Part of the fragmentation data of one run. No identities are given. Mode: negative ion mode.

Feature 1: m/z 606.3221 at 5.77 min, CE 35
m/z        height
89.9359    3457
100.9331   9999
115.9201   4516
143.1154   3691
148.1807   3547
158.9748   6757
257.2279   3237
268.0908   3349
596.1642   3698

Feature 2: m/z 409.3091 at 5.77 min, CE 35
m/z        height
100.0700   205
108.0474   220
152.0655   209
216.2547   196
222.9238   216
409.3092   9999

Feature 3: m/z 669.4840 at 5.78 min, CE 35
m/z        height
84.0977    8861
91.9685    8241
104.9688   9833
117.0306   9008
287.3325   9999
331.6848   8427
400.4453   9042
516.2162   9042

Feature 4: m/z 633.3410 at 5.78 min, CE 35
m/z        height
115.0808   8813
253.8377   7509
371.3918   8373
408.3553   9643
531.0978   9999

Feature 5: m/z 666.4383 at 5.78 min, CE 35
m/z        height
100.9330   9999
107.0801   3098
115.9201   6718
129.8590   3254
158.9746   8979
163.0066   2817
324.1152   3117
351.0714   3171
357.2952   2912
415.9913   3549
430.9669   3017
486.3103   3110

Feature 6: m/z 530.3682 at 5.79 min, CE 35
m/z        height
84.0086    9999
190.8947   6147
228.1555   6913
457.9369   6030

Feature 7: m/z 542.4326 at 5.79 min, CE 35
m/z        height
97.9973    876
184.0426   1126
322.9297   803
375.2384   1058
388.9163   745
391.2333   1312
480.2956   8710
498.3061   9999

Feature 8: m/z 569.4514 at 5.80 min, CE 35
m/z        height
173.2046   738
183.1797   713
349.7334   676
387.6823   851
391.2328   9999
406.6598   809
410.0802   759
521.1518   736
523.3295   3889

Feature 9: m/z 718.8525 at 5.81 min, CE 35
m/z        height
104.9486   4624
121.8918   4521
174.9563   9999
310.9330   6445
456.7262   5043
672.3649   5283

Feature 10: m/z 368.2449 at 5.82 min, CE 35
m/z        height
62.9538    1704
81.9447    1949
183.0499   2534
199.0445   2303
224.0759   7333
237.7847   2003
296.0972   4228
324.0916   9999

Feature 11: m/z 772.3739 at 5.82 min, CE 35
m/z        height
100.9330   6425
102.9223   1686
103.9782   1727
115.9199   4560
152.8523   2313
158.9747   6825
342.1857   3071
381.4683   3349
462.2834   9999
594.3817   9662
726.4759   9911

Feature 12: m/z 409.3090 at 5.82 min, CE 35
m/z        height
64.9583    621
85.0684    547
116.9032   489
321.1919   577
382.7725   707
391.2328   649
409.3094   9999

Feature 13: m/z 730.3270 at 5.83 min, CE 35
m/z        height
96.9128    1703
100.9333   2068
104.9563   2915
181.1971   1648
194.7928   1350
268.9549   1269
291.8655   1293
333.7561   1293
358.8894   1454
375.2394   1651
416.2314   1355
462.2881   9726
552.3389   8573
594.3851   7558
594.8417   1695
684.4374   9999
720.0909   1919

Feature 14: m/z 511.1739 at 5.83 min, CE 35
m/z        height
99.8791    1831
101.9920   1894
102.9561   7387
112.9848   2345
130.8769   1969
139.8664   1842
150.0076   1913
205.8196   2612
208.1135   1937
219.1540   2005
238.8703   2106
238.9310   1955
306.9159   2812
315.0613   2522
332.8078   2315
333.0719   9999
335.3067   1913
344.3792   2140
388.8789   2093
465.1682   7040

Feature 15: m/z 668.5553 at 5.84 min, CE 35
m/z        height
102.1109   8456
165.1352   8988
205.8606   8573
207.9079   8241
247.3116   8769
485.1631   9999
660.5504   9379

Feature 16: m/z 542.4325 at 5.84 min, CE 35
m/z        height
188.8456   8495
193.2329   8837
207.2201   9672
237.0624   8525
325.2006   9945
384.0737   9999
402.3188   9252

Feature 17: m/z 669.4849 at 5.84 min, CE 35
m/z        height
93.0656    8490
113.9546   8598
135.8247   9193
203.8351   9369
262.7874   9062
274.1124   9589
323.3929   9999
451.8695   8520
587.0950   9140

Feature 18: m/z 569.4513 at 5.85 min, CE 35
m/z        height
233.2047   776
262.8571   841
345.4253   875
391.2326   9999
523.3300   5810

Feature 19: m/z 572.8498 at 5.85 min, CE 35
m/z        height
220.1460   1351
230.1542   437
233.1536   9999
235.1692   398
267.2682   1086
525.4294   657

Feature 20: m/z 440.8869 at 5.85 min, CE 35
m/z        height
71.9034    1789
126.8972   1798
146.9604   3579
149.9149   1759
174.9553   9999
291.7998   1983
304.9126   8676
314.8010   1694
342.9314   2074

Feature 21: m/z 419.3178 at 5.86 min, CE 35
m/z        height
68.0411    1941
89.0238    9999
148.9559   4450
357.2810   4494
368.0560   1897
375.2716   2719

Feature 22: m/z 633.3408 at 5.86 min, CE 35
m/z        height
96.0428    8876
170.8688   8979
179.8042   8993
273.3397   9066
304.3658   8730
358.1357   9999
498.5602   9740
558.8434   9457
606.2090   8964

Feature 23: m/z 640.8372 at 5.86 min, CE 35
m/z        height
95.9105    7675
157.1251   7924
164.9265   9081
180.7775   7421
197.9723   7914
326.8380   9193
363.0926   9999
379.4472   8285
525.8687   8588
588.2751   8344

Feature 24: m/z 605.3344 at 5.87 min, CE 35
m/z        height
80.0129    2331
100.9330   9726
112.9850   3337
115.9200   6381
140.0128   2671
158.9745   9999
177.1094   2685
221.2701   2663
365.1082   2438

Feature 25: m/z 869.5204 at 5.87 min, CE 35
m/z        height
93.0435    1959
112.9849   9999
124.1414   2519
134.0381   1993
139.0728   2859
212.8675   2707
536.0187   3105
673.5268   4301
774.1666   3215
839.7734   3823

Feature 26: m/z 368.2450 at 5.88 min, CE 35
m/z        height
199.0446   5155
224.0760   8876
237.8179   2401
296.0966   6441
324.0918   9999

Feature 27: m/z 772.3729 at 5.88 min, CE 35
m/z        height
100.9330   2739
104.9028   1023
105.9151   1011
108.9647   1086
115.9201   2434
117.0348   1106
120.9209   987
122.1570   1107
150.1739   1396
158.9748   4204
218.2423   1588
237.8633   1872
323.7151   1673
367.1155   1918
445.3604   2168
462.2844   6703
593.8609   1872
594.3806   9999
663.2266   2066
726.4775   8046

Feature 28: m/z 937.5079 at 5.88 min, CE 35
m/z        height
108.1237   3579
111.0525   2983
112.9851   9999
137.8179   4221
138.9720   3413
244.0012   3960
278.0280   4321
365.0294   4306
380.8254   4655
510.5143   4777
544.9103   4711

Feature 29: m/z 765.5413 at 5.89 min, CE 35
m/z        height
94.9215    411
95.0004    426
100.9330   1164
103.0570   507
115.9198   712
119.9664   629
127.1511   778
132.9403   763
142.9316   721
145.0441   600
158.9745   1559
168.0419   1492
174.1859   905
374.7596   956
427.7310   928
466.1717   935
473.7583   879
629.5197   1794
705.5518   9999
719.5705   886

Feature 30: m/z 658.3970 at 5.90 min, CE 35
m/z        height
105.0021   1493
124.1000   1316
276.7151   1482
305.7533   1489
363.1809   1293
420.2670   1369
480.2963   3320
481.2990   4060
482.2977   9999
614.3949   8622
637.0710   1385

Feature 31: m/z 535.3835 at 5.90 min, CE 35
m/z        height
78.0971    3386
89.0239    9999
98.8531    3217
104.9587   3794
137.9819   3755
158.9825   3823
369.1123   3938
463.9518   4956
504.1873   3820

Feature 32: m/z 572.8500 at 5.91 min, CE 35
m/z        height
79.9280    837
104.9581   1038
112.9882   840
154.8118   814
164.9261   1894
174.9552   1177
203.9317   826
214.1634   828
220.1456   1996
230.8269   770
233.1532   9999
254.7190   879
267.2680   1208
302.7870   909
427.2527   897
525.4304   930

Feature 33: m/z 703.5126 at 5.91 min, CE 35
m/z        height
91.8873    8135
656.7385   8711
689.1074   9999

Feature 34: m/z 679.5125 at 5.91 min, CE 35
m/z        height
201.1109   8095
205.0527   7904
474.3196   9423
511.5878   8114
632.4605   8681
661.9107   9999

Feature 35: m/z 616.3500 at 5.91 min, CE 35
m/z        height
193.0849   964
308.1175   840
444.1560   859
452.9857   957
463.2873   1631
480.2946   2376
481.2980   9999
571.3480   7397

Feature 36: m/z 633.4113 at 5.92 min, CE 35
m/z        height
172.1628   7675
176.9843   9189
250.0397   6821
333.3161   7743
541.3726   9999

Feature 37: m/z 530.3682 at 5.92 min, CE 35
m/z        height
79.9316    4812
84.0086    9999
177.9068   5312
194.2131   4455
247.1621   5400
262.2275   6244
435.2700   5273

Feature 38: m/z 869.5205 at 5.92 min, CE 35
m/z        height
93.0352    1171
98.9185    966
112.9848   9999
180.9720   2464
219.7835   1930
295.1404   2108
449.2079   2320
673.5243   3047
801.7249   2333

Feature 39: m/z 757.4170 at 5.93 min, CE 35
m/z        height
100.9329   7416
158.9745   9999
172.1274   2124
248.2636   2176
396.2525   2464
495.7960   2539
612.5488   2956
738.1197   2834

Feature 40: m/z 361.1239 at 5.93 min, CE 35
m/z        height
61.9878    9999
72.0155    937
186.1629   895
254.0288   955
312.1618   1091
330.0523   923
355.9579   881

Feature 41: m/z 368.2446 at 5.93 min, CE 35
m/z        height
76.9587    1446
170.9199   1413
199.0441   2710
200.9353   1396
224.0763   6572
296.0968   4880
303.6851   1905
324.0917   9999

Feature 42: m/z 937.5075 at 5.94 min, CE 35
m/z        height
99.0896    4043
112.9849   9999
136.1338   5927
216.8617   6059
307.1461   6435
329.6590   7065

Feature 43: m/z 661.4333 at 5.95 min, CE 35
m/z        height
98.9250    6586
241.8199   6957
285.1957   5766
483.2982   9745
502.7829   6918
615.3925   9999
624.3132   6171

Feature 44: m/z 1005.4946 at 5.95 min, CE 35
m/z        height
104.9674   6576
105.9988   6118
112.9847   9999
122.0509   4846
123.9077   5815
132.9523   5673
176.8679   6825
198.0181   7099
344.2852   8778
554.4638   8710
597.7039   9345
760.2285   9379

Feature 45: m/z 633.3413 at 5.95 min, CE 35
m/z        height
104.9767   9936
190.2047   8691
235.9100   7895
306.7066   9999
383.3176   9257
401.3647   9774
449.0849   8598

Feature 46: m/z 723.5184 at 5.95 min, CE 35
m/z        height
97.9892    2379
139.8441   2131
168.0431   4145
216.0528   3127
223.0667   2252
255.2915   2556
570.8732   2815
673.5326   9999

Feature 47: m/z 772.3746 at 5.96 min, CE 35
m/z        height
93.0970    709
98.0525    791
100.9328   3650
115.9200   1911
140.9775   1130
151.8791   1404
158.9747   3005
171.8246   1045
184.9798   1299
228.1541   1228
271.8020   1319
462.2843   7548
594.3812   9999
630.8314   1625
726.4772   8891

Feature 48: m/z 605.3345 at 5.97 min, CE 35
m/z        height
90.9054    1708
100.9330   9999
108.9496   1855
112.9850   2829
115.9199   5703
126.8679   1817
133.0813   1800
148.1836   1780
158.9682   1747
158.9746   9701
172.9317   1560
229.9632   1820
250.8056   1689
343.0867   2003
417.1225   1911
594.7216   1759

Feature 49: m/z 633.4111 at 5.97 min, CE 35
m/z        height
82.9208    5566
152.8348   5580
180.1927   5864
356.2975   6083
541.3696   9999

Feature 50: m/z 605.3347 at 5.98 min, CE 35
m/z        height
81.0668    4065
89.9605    4502
100.9332   9999
127.9376   4829
129.9753   6010
158.9748   4785
159.9743   5263
189.7843   5141
443.8394   4648

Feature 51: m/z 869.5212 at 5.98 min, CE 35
m/z        height
98.8619    2710
102.1108   3838
104.8839   3735
112.9849   9999
159.8309   4409
185.7899   5429
196.2024   5004
227.0366   4770
261.2570   5400
338.7875   5776
413.4368   5146
744.3909   6122

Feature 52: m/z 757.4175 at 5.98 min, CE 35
m/z        height
100.9331   4653
110.0987   2834
127.1407   3501
158.9747   9999
319.9174   5551
579.7847   4523

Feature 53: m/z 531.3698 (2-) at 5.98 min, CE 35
m/z        height
103.7304   610
104.1665   618
112.5125   648
112.7692   575
122.5897   735
127.2303   748
135.7252   843
138.5184   745
173.3997   1838
173.4088   9999
193.2404   871
194.0194   832
227.8245   856
244.5438   1017
375.4505   973
427.4580   996
865.1893   1021
1004.6774  1154

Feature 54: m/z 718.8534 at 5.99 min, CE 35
m/z        height
82.8772    2700
96.9713    3508
145.8585   3020
160.0245   2568
170.0710   2905
174.9565   9999
242.9438   3962
244.0263   3003
310.8698   4624
395.8371   3088
484.5786   3916
572.3191   3396
641.3514   3730

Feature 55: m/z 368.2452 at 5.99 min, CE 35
m/z        height
65.9360    2069
100.9995   1838
179.0182   2304
187.0807   2226
199.0444   4804
223.0153   1977
224.0760   7118
229.1289   2046
239.1949   1977
296.0970   6889
300.9650   2182
324.0919   9999
335.2208   1958
335.9615   2031

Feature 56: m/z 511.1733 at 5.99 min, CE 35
m/z        height
102.9563   7992
112.9851   3967
225.2163   1874
238.8700   2746
238.9306   3872
306.9176   2522
333.0715   9999
415.5025   2018
465.1698   5312

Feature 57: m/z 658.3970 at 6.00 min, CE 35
m/z        height
91.9440    1103
103.0457   1024
104.9790   1360
123.8503   1119
138.9660   1142
219.1725   1462
225.0248   1306
229.0963   1337
249.7214   1216
389.7101   1317
422.3385   1047
454.1991   1094
456.0559   1241
464.2869   1571
480.2935   2253
481.2977   3466
482.2966   7748
563.6428   1443
614.3918   9999

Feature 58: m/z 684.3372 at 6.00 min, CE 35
m/z        height
97.1292    2496
97.8667    2391
104.9302   3701
112.9848   9999
162.1305   2849
178.1915   2683
241.8793   2737
295.8033   2527
423.1777   2590
472.9391   2898
505.3173   4768
506.3207   9066
524.4085   2912
524.5148   3369
638.4185   8964

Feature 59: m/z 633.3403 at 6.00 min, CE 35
m/z        height
100.0818   5908
134.9375   6288
227.0849   6679
309.8648   8139
359.2753   7206
558.7321   7162
587.1908   9999

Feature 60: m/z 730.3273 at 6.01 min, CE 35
m/z        height
100.9333   1747
115.9205   1189
152.8471   1349
183.9274   1113
217.0811   1412
288.2435   1199
309.6906   1321
333.7009   1235
375.2396   1900
462.2878   9999
476.2960   1467
491.1758   1265
525.5758   1512
552.3379   7319
594.3853   6191
684.4363   7016

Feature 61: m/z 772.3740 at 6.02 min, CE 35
m/z        height
100.9329   3989
114.0419   860
115.9202   1755
158.9747   4204
206.7661   1330
270.9674   1243
285.8463   1410
327.2230   1509
353.3866   1578
370.2061   1454
408.8704   1382
447.0383   1479
462.2846   6845
577.7904   1452
594.3812   9999
726.4752   4643

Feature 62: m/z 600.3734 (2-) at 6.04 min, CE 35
m/z        height
123.3736   1323
139.6688   1455
147.2905   1765
147.2987   1903
147.3087   6742
147.3185   4121
147.3276   2627
147.3372   1747
153.4604   1432
158.9746   1588
173.4028   9999
173.4120   3269
229.0743   1715
273.6403   1782
355.6080   1972
464.2725   2771
471.5669   1688
491.7124   1942
498.4513   1981
554.3245   2009
554.3677   3569

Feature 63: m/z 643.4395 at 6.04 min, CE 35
m/z        height
84.8880    3444
100.1301   3484
102.0334   3313
134.8686   3222
313.2564   3520
324.2170   3906
361.2036   3823
451.3763   6493
465.2761   5932
507.3156   5209
597.3692   9999

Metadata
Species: Homo sapiens
MS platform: Obitrap ID-X Tribrid
Study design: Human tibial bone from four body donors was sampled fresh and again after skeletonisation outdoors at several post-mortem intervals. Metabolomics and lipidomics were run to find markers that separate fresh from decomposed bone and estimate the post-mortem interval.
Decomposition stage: Fresh
Clinical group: deceased body donor
Time: 2-10 days (fresh, pre-placement)
Method: HILIC, negative ESI, metabolomics
Material: tibial bone
Data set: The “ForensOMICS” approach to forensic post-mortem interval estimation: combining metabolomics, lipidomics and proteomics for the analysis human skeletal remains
